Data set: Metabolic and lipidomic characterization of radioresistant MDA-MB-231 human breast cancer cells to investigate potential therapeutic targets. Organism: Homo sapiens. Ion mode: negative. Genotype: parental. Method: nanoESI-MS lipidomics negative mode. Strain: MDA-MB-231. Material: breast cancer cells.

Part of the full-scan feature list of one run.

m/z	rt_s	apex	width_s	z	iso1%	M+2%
558.9	94	8.1e3	17	-	-	-
561.0	94	9.9e3	8	-	-	-
761.4	94	7.0e3	9	-	-	-
564.0	94	1.3e4	8	-	-	-
747.6	94	7.2e3	4	1	69	-
786.4	94	1.4e4	10	1	65	-
885.7	94	1.0e4	3	-	-	-
787.9	94	9.5e3	5	-	-	-
586.9	94	1.1e4	8	-	-	-
863.6	94	7.4e3	8	1	55	19
535.4	95	9.1e3	1	-	-	-
785.7	95	1.1e4	3	-	-	-
594.1	95	9.9e3	6	-	-	-
887.7	95	7.6e3	4	-	-	-
563.2	95	2.0e4	2	-	-	-
609.0	95	8.7e3	4	-	-	-
536.4	95	8.5e3	2	-	-	-
789.3	95	7.9e3	5	-	-	-
535.1	95	1.3e4	7	-	-	-
564.5	95	1.2e4	3	-	-	-
788.0	96	9.3e3	5	-	-	-
785.9	96	1.3e4	9	-	-	-
807.8	96	7.4e3	18	1	80	-
561.8	96	8.4e3	4	-	-	-
582.8	96	6.9e3	12	-	-	-
584.9	96	1.5e4	8	1	57	-
887.6	96	8.0e3	1	1	43	-
537.0	96	1.8e4	4	1	37	-
786.2	96	1.4e4	12	-	-	-
564.8	96	1.5e4	4	-	-	-
786.7	96	1.2e4	11	-	-	-
760.3	97	1.1e4	4	1	59	-
536.4	97	7.5e3	1	-	-	-
608.8	97	7.3e3	13	-	-	-
535.8	97	7.0e3	6	-	-	-
585.6	97	1.0e4	3	-	-	-
559.1	97	7.6e3	6	-	-	-
566.5	97	7.2e3	1	-	-	-
788.6	97	9.8e3	1	-	-	-
587.1	97	1.1e4	7	1	52	-
584.9	98	1.6e4	6	-	-	-
584.5	98	1.3e4	3	-	-	-
562.3	98	1.2e4	2	-	-	-
887.6	98	7.1e3	3	-	-	-
759.9	98	9.0e3	6	-	-	-
586.1	98	8.7e3	13	-	-	-
785.3	98	8.2e3	4	-	-	-
786.9	98	7.7e3	1	-	-	-
537.2	99	1.6e4	6	-	-	-
747.6	99	7.8e3	5	-	-	-
807.8	99	7.1e3	21	-	-	-
536.0	99	8.7e3	6	-	-	-
594.2	99	1.0e4	4	1	61	-
565.1	99	1.5e4	10	-	-	-
887.6	99	7.7e3	2	-	-	-
786.0	100	1.4e4	2	-	-	-
535.1	100	1.3e4	3	-	-	-
534.6	100	8.2e3	2	-	-	-
562.0	100	1.0e4	3	-	-	-
585.8	100	9.1e3	3	-	-	-
562.3	100	1.2e4	3	-	-	-
885.6	100	9.6e3	4	-	-	-
565.3	100	1.3e4	4	-	-	-
786.8	100	1.1e4	5	-	-	-
561.6	100	7.8e3	2	-	-	-
565.8	100	8.3e3	6	-	-	-
594.2	100	1.0e4	6	-	-	-
787.9	100	7.2e3	1	-	-	-
586.5	101	7.6e3	1	-	-	-
818.4	101	7.7e3	4	1	42	-
587.2	101	1.0e4	1	-	-	-
586.4	101	7.9e3	7	-	-	-
584.9	101	1.5e4	8	1	51	-
534.4	101	7.5e3	2	-	-	-
562.6	102	1.7e4	2	-	-	-
787.7	102	7.2e3	3	-	-	-
788.4	102	1.2e4	10	-	-	-
563.8	102	1.1e4	3	-	-	-
561.8	102	9.6e3	5	-	-	-
584.3	102	1.1e4	4	-	-	-
885.6	102	9.7e3	3	1	54	-
535.1	103	1.3e4	7	-	-	-
586.2	103	8.7e3	13	-	-	-
584.3	103	1.2e4	3	-	-	-
785.8	103	1.2e4	4	-	-	-
885.6	103	1.0e4	4	-	-	-
788.1	103	9.5e3	3	-	-	-
609.0	103	9.6e3	13	-	-	-
785.3	103	8.0e3	4	-	-	-
537.0	103	1.6e4	5	-	-	-
566.2	103	9.0e3	18	-	-	-
760.9	103	8.0e3	6	-	-	-
564.1	104	1.4e4	9	-	-	-
560.6	104	7.9e3	3	-	-	-
585.2	104	1.5e4	3	-	-	-
535.9	104	8.0e3	5	-	-	-
887.6	104	7.4e3	8	1	58	-
610.9	104	6.8e3	8	-	-	-
563.2	104	1.8e4	1	-	-	-
562.2	104	1.3e4	9	-	-	-
785.2	104	6.9e3	3	-	-	-
565.0	104	1.3e4	4	-	-	-
558.6	104	7.4e3	5	-	-	-
536.3	104	8.3e3	4	-	-	-
785.8	105	1.3e4	5	-	-	-
562.0	105	1.1e4	6	-	-	-
586.9	105	1.0e4	11	-	-	-
561.1	105	9.7e3	13	-	-	-
565.2	105	1.2e4	3	-	-	-
760.5	105	1.1e4	10	1	46	-
747.6	105	6.9e3	3	-	-	-
559.0	105	8.4e3	10	-	-	-
786.9	105	1.2e4	11	-	-	-
594.2	105	1.0e4	5	-	-	-
787.0	105	8.8e3	16	-	-	-
562.1	106	8.4e3	2	-	-	-
535.1	106	1.2e4	7	-	-	-
587.1	106	9.6e3	2	-	-	-
585.0	106	1.7e4	7	-	-	-
560.7	106	8.1e3	2	-	-	-
885.6	106	7.7e3	4	-	-	-
563.0	107	2.1e4	2	-	-	-
584.1	107	7.4e3	2	-	-	-
509.1	107	7.5e3	14	-	-	-
537.1	107	1.8e4	7	-	-	-
558.8	107	7.4e3	1	-	-	-
586.3	107	8.5e3	8	-	-	-
539.1	107	7.0e3	5	1	50	-
585.2	108	1.3e4	2	-	-	-
594.2	108	1.1e4	3	-	-	-
564.9	108	1.4e4	9	-	-	-
564.2	108	1.4e4	9	-	-	-
536.0	108	8.6e3	9	-	-	-
584.2	108	8.3e3	1	-	-	-
511.1	108	7.4e3	8	1	40	-
760.5	108	7.2e3	1	-	-	-
787.9	108	9.4e3	6	-	-	-
786.3	108	1.1e4	3	-	-	-
509.1	109	7.2e3	5	-	-	-
536.0	109	1.0e4	13	-	-	-
539.3	109	7.6e3	5	-	-	-
561.4	109	7.2e3	2	-	-	-
558.9	109	8.7e3	11	-	-	-
537.0	110	1.6e4	4	1	41	-
564.3	110	1.3e4	2	-	-	-
565.8	110	8.0e3	12	-	-	-
583.0	110	7.3e3	17	-	-	-
786.2	110	1.3e4	1	-	-	-
785.4	110	9.4e3	3	-	-	-
585.7	110	7.6e3	5	-	-	-
534.6	110	9.0e3	2	-	-	-
587.2	111	8.5e3	2	-	-	-
788.4	111	1.2e4	5	-	-	-
594.2	111	1.1e4	8	1	50	-
563.0	111	2.1e4	6	-	-	-
566.2	111	8.1e3	4	-	-	-
785.8	111	1.3e4	7	-	-	-
566.0	111	7.9e3	2	-	-	-
789.4	111	6.9e3	18	-	-	-
539.0	111	6.8e3	2	-	-	-
565.1	112	1.3e4	3	-	-	-
586.5	112	8.5e3	4	-	-	-
760.7	112	8.1e3	3	-	-	-
535.1	112	1.3e4	5	-	-	-
561.3	112	1.0e4	8	-	-	-
885.7	112	8.5e3	2	1	76	-
760.0	112	8.9e3	11	-	-	-
788.3	112	1.1e4	8	-	-	-
559.1	112	8.9e3	2	-	-	-
587.1	112	8.8e3	1	1	56	-
747.6	113	6.9e3	6	1	66	-
584.6	113	1.4e4	7	-	-	-
562.0	113	9.3e3	3	-	-	-
611.0	113	6.9e3	8	-	-	-
563.0	113	2.2e4	3	-	-	-
539.0	113	6.8e3	2	1	50	-
536.5	113	9.8e3	1	-	-	-
786.3	113	1.3e4	2	-	-	-
535.1	113	1.2e4	7	-	-	-
887.7	113	7.0e3	4	-	-	-
594.2	114	1.1e4	7	-	-	-
747.6	114	7.3e3	3	-	-	-
535.3	114	1.3e4	2	-	-	-
563.3	115	2.1e4	1	-	-	-
788.6	115	1.0e4	1	-	-	-
584.4	115	8.8e3	1	-	-	-
566.3	115	6.9e3	1	-	-	-
561.6	115	8.1e3	9	-	-	-
563.0	115	2.0e4	2	-	-	-
563.4	116	1.9e4	1	-	-	-
887.6	116	8.3e3	9	-	-	-
786.2	116	1.3e4	4	-	-	-
563.9	116	1.2e4	11	-	-	-
609.2	116	7.1e3	4	-	-	-
561.2	117	9.2e3	5	-	-	-
808.0	117	6.8e3	8	-	-	-
787.7	117	6.8e3	2	-	-	-
562.8	118	1.9e4	1	-	-	-
562.5	118	1.1e4	1	-	-	-
536.4	119	7.5e3	1	-	-	-
